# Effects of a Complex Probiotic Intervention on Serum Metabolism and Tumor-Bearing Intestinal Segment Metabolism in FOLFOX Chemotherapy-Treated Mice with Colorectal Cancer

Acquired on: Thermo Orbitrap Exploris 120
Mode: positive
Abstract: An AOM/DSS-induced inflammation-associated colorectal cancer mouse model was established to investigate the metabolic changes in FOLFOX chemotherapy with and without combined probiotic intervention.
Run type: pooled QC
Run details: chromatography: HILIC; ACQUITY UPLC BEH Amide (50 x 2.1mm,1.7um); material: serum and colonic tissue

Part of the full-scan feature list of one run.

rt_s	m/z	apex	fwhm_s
43	318.300	3.5e5	9
43	864.575	3.3e5	3
43	868.640	3.3e5	6
43	870.652	3.2e5	7
43	843.627	3.1e5	6
43	570.458	2.9e5	41
43	101.071	2.4e5	35
43	690.564	2.3e5	7
43	135.044	2.3e5	27
43	627.534	2.2e5	19
43	88.051	2.1e5	11
43	1003.688	1.4e5	5
44	802.592	1.3e6	9
44	844.527	5.7e5	10
44	172.087	4.4e5	33
44	252.126	3.6e5	7
44	112.059	2.9e5	24
44	208.133	2.8e5	4
44	205.118	2.6e5	3
44	234.149	2.1e5	4
44	464.283	1.8e5	13
44	157.076	1.8e5	23
44	758.223	1.7e5	9
44	795.070	1.7e5	7
44	108.056	2.5e6	23
44	795.570	5.8e5	9
44	266.173	5.0e5	3
44	246.133	4.9e5	7
44	848.559	4.7e5	9
44	902.577	4.3e5	28
44	148.060	2.8e5	29
44	286.101	2.8e5	12
44	200.237	2.1e5	3
44	411.322	2.1e5	15
44	242.113	2.0e5	4
44	174.079	1.9e5	16
44	725.561	1.9e5	18
44	628.194	1.4e5	16
44	199.108	1.4e5	5
45	226.180	2.4e6	3
45	173.071	2.4e6	24
45	244.191	2.2e6	4
45	218.092	2.1e6	27
45	175.087	1.2e6	27
45	125.071	1.1e6	36
45	178.071	6.9e5	32
45	804.607	6.8e5	10
45	272.186	6.8e5	13
45	158.060	6.1e5	31
45	300.290	6.0e5	5
45	500.304	5.9e5	11
45	130.086	5.8e5	9
45	198.185	5.6e5	3
45	180.175	5.6e5	3
45	842.625	5.1e5	7
45	122.071	4.6e5	31
45	170.071	4.3e5	29
45	154.053	3.9e5	4
45	97.040	3.4e5	30
45	140.082	3.4e5	5
45	191.023	3.3e5	4
45	84.044	3.1e5	32
45	137.071	3.0e5	16
45	306.124	2.7e5	28
45	207.076	2.6e5	17
45	614.484	2.6e5	40
45	252.159	2.5e5	12
45	121.032	2.3e5	9
45	475.283	2.2e5	9
45	70.065	2.2e5	31
45	246.097	2.2e5	5
45	712.454	2.1e5	8
45	270.113	1.8e5	29
45	430.376	1.7e5	4
45	818.591	1.7e5	6
45	181.108	1.5e5	3
45	137.046	1.4e5	3
45	714.468	1.3e5	7
45	167.074	1.2e5	3
46	167.093	7.4e5	6
46	171.092	7.3e5	23
46	99.092	5.5e5	28
46	149.023	4.4e5	34
46	146.060	3.6e5	31
46	149.071	3.4e5	25
46	219.077	1.9e5	24
46	865.529	1.9e5	14
46	339.289	1.5e5	15
46	652.411	1.4e5	5
46	600.469	1.3e5	33
46	758.641	6.5e5	6
46	191.082	4.8e5	30
46	767.541	4.3e5	15
46	110.071	4.3e5	30
46	770.482	3.5e5	16
46	881.505	3.1e5	11
46	147.055	2.7e5	30
46	126.055	1.6e5	30
46	867.542	1.5e5	13
46	171.055	1.1e5	17
47	181.097	4.1e5	5
47	509.288	4.0e5	18
47	85.076	3.7e5	27
47	245.095	3.4e5	5
47	344.316	2.8e5	4
47	829.556	2.6e5	18
47	909.534	2.0e5	11
47	883.517	1.7e5	11
47	337.274	1.7e5	17
47	522.286	1.4e5	9
47	72.044	1.4e5	13
47	409.307	1.3e5	15
48	171.149	7.2e5	50
48	219.095	2.8e5	22
48	199.180	2.3e5	34
48	517.331	2.2e5	13
48	482.293	1.5e5	14
48	106.040	1.4e5	26
48	161.044	1.3e5	20
48	893.562	1.3e5	19
48	291.080	1.2e5	3
48	242.175	5.9e5	7
48	221.092	3.3e5	15
48	189.066	2.1e5	27
48	1046.594	2.1e5	3
48	186.066	2.0e5	31
48	204.065	1.7e5	3
48	206.066	1.4e5	19
48	345.135	1.3e5	22
48	144.102	1.3e5	17
48	129.102	1.2e5	28
48	704.487	9.4e4	5
49	192.048	2.7e6	5
49	209.074	1.4e6	5
49	776.580	1.3e6	12
49	289.031	5.2e5	5
49	139.050	3.4e5	4
49	311.013	3.1e5	6
49	790.560	2.3e5	11
49	482.405	2.1e5	39
49	1074.626	1.5e5	3
49	162.055	1.4e5	26
49	465.286	1.4e5	11
49	390.156	1.3e5	23
49	327.201	1.2e5	24
49	690.470	9.3e4	9
50	88.076	1.5e6	32
50	177.066	4.3e5	31
50	173.067	4.3e5	5
50	524.371	3.7e5	31
50	100.039	2.7e5	6
50	326.987	2.5e5	6
50	568.341	2.3e5	19
50	385.306	1.9e5	20
50	447.311	1.9e5	3
50	232.118	1.6e5	4
50	174.128	1.5e5	60
50	130.061	1.4e5	4
50	339.214	1.4e5	4
50	223.169	1.2e5	7
50	186.222	9.9e5	77
50	86.096	7.4e5	15
50	146.980	3.9e5	26
50	317.211	3.1e5	10
50	307.108	2.6e5	29
50	118.086	2.5e5	36
50	416.301	2.5e5	6
50	308.139	2.1e5	5
50	291.113	1.8e5	29
50	300.202	1.1e5	23
50	331.190	1.0e5	3
50	303.124	1.0e5	19
50	686.439	9.9e4	11
50	239.149	8.0e4	5
51	128.082	3.4e5	35
51	372.274	3.3e5	6
51	130.065	3.2e5	33
51	519.404	2.4e5	3
51	124.087	1.8e5	19
51	132.987	1.6e5	10
51	820.644	1.6e5	5
51	544.340	1.4e5	29
51	400.306	1.4e5	5
51	351.216	1.1e5	23
51	814.537	9.7e4	5
52	144.982	8.8e5	26
52	103.050	5.5e5	5
52	237.149	3.2e5	7
52	213.038	2.6e5	5
52	319.227	2.5e5	5
52	301.216	2.4e5	7
52	115.050	2.2e5	5
52	235.119	2.1e5	7
52	377.230	2.1e5	8
52	333.206	2.0e5	4
52	180.088	1.9e5	5
52	166.050	1.6e5	11
52	85.040	1.5e5	5
52	228.196	1.4e5	29
52	393.204	1.4e5	3
52	289.183	1.3e5	11
52	227.994	1.3e5	11
52	818.630	9.6e4	4
52	179.064	9.5e4	16
52	920.587	9.3e4	20
52	142.050	7.9e4	18
52	188.201	3.4e6	7
52	175.083	1.3e6	5
52	197.064	1.0e6	5
52	140.118	4.1e5	32
52	230.175	4.1e5	3
52	750.564	3.2e5	13
52	791.565	1.7e5	15
52	257.059	1.7e5	5
52	312.217	1.6e5	11
52	219.174	9.9e4	7
52	907.528	8.9e4	21
52	133.079	7.9e4	5
53	402.358	1.8e5	4
53	788.519	8.5e4	5
54	678.470	3.2e5	17
54	143.082	1.6e5	10
54	209.023	1.3e5	11
54	166.061	1.1e5	16
54	391.209	8.6e4	13
54	320.103	7.8e4	17
54	213.059	6.9e5	5
54	154.098	4.9e5	7
54	191.077	3.0e5	5
54	329.140	2.1e5	14
54	239.164	1.6e5	5
54	148.072	1.4e5	4
54	139.123	1.3e5	27
54	676.455	1.3e5	15
54	88.039	1.2e5	4
54	246.170	1.2e5	3
54	126.066	1.1e5	21
54	127.087	9.1e4	15
54	873.560	8.8e4	10
54	549.259	7.2e4	5
55	202.217	5.5e5	7
55	511.303	3.6e5	17
55	229.033	2.9e5	5
55	827.567	1.9e5	16
55	531.270	1.5e5	15
55	258.108	1.4e5	4
55	174.066	1.3e5	27
55	353.232	1.3e5	22
55	326.081	1.1e5	8
55	492.280	7.4e4	6
56	393.225	3.6e5	11
56	493.293	2.7e5	17
56	856.583	2.1e5	23
56	533.287	1.8e5	17
56	525.375	1.3e5	14
56	88.022	1.3e5	33
56	510.291	1.2e5	17
56	851.639	1.2e5	15
56	407.184	1.0e5	11
56	787.658	9.8e4	3
56	279.232	9.4e4	8
56	531.308	9.0e4	13
56	628.538	8.1e4	15
56	389.258	8.1e4	13
56	145.076	8.9e5	5
56	137.046	7.6e5	6
56	457.023	6.7e5	7
56	122.081	5.6e5	32
56	441.049	5.0e5	7
56	258.984	2.5e5	7
56	274.958	2.0e5	7
56	472.997	1.8e5	6
56	300.253	1.8e5	5
56	751.569	1.6e5	13
56	850.570	1.4e5	11
56	547.244	9.3e4	9
56	479.005	8.8e4	4
56	141.102	8.3e4	15
56	485.287	7.4e4	7
57	130.159	1.2e6	5
57	222.058	4.9e5	10
57	90.055	3.2e5	31
57	491.277	2.7e5	19
57	473.266	1.0e5	15
57	430.377	9.8e4	17
57	794.625	9.4e4	7
57	139.042	7.9e4	3
57	142.123	7.9e4	16
58	120.066	7.0e5	29
58	132.102	2.6e5	33
58	175.050	1.5e5	30
58	309.095	1.4e5	4
58	325.069	1.2e5	3
58	292.158	9.8e4	17
58	243.010	9.2e4	5
58	107.049	1.0e5	9
58	522.357	9.8e4	16
58	674.440	8.9e4	11
58	174.055	8.5e4	18
58	219.174	8.5e4	11
58	175.985	8.0e4	14
58	391.284	7.9e4	13
59	321.060	7.4e5	7
59	283.104	7.3e5	5
59	305.085	5.0e5	6
59	650.439	3.9e5	17
59	85.028	2.1e5	52
59	289.064	1.5e5	11
59	226.069	1.3e5	5
59	144.066	8.7e4	15
59	118.069	8.0e4	7
60	151.061	1.1e6	6
60	138.055	5.8e5	5
60	186.076	5.3e5	5
60	218.211	1.9e5	5
60	184.003	1.1e5	15
60	172.153	7.1e4	13
60	905.593	6.6e4	4
60	521.337	6.4e4	12
60	114.091	5.1e5	27
60	596.416	1.4e5	17
61	477.310	8.7e4	14
62	140.002	6.5e5	23
62	158.013	2.2e5	25
62	651.443	1.9e5	15
62	453.343	1.7e5	12
62	545.035	8.4e4	10
62	110.060	6.6e4	7
62	181.028	3.1e5	25
62	543.038	1.4e5	11
62	517.204	1.3e5	3
62	757.588	7.1e4	7
62	104.992	6.9e4	6
62	425.158	6.3e4	5
62	120.081	5.7e4	4
63	176.071	1.4e6	5
63	222.020	7.7e5	7
63	206.046	5.9e5	6
63	104.107	2.7e5	7
63	257.090	1.9e5	7
63	206.081	1.6e5	5
63	139.915	1.5e5	18
63	107.967	1.2e5	9
63	234.100	1.0e5	7
63	217.097	8.0e4	5
64	375.130	2.8e5	7
64	233.092	2.4e5	28
64	273.064	1.8e5	7
64	103.039	1.3e5	22
64	98.975	1.3e5	22
64	123.941	1.0e5	5
64	170.096	7.2e4	8
64	139.988	6.8e4	5
64	199.999	3.1e5	13
64	200.997	1.9e5	28
64	158.973	1.8e5	13
64	204.077	1.2e5	23
64	157.975	1.1e5	17
64	131.082	9.4e4	14
64	596.343	8.9e4	5
64	176.983	8.8e4	7
64	142.035	8.6e4	14
64	118.069	7.1e4	5
64	113.107	6.9e4	9
64	127.039	6.7e4	3
64	159.063	6.0e4	5
65	100.076	2.5e5	32
65	188.082	1.9e5	31
65	277.068	1.6e5	5
65	386.200	1.5e5	9
65	252.003	1.4e5	5
65	293.029	1.1e5	4
65	289.092	8.3e4	3
65	293.041	7.0e4	3
65	480.309	6.7e4	7
66	174.185	1.3e6	5
66	199.001	4.3e5	31
66	87.055	2.4e5	38
66	165.051	2.4e5	21
66	89.071	1.3e5	25
66	163.050	7.4e4	5
66	249.028	3.7e5	6
66	512.468	3.5e5	13
66	160.060	3.2e5	27
66	482.325	1.1e5	12
66	253.141	8.2e4	4
67	136.062	4.8e5	7
67	375.037	1.4e5	3
68	409.199	4.0e5	5
68	829.619	2.3e5	7
68	204.086	1.6e5	7
68	530.324	1.3e5	5
68	137.107	1.2e5	25
68	845.592	1.1e5	6
68	832.638	9.9e4	6
68	827.611	9.6e4	6
68	847.606	9.2e4	5
68	828.609	8.6e4	3
68	394.228	7.1e4	3
68	324.059	1.6e6	3
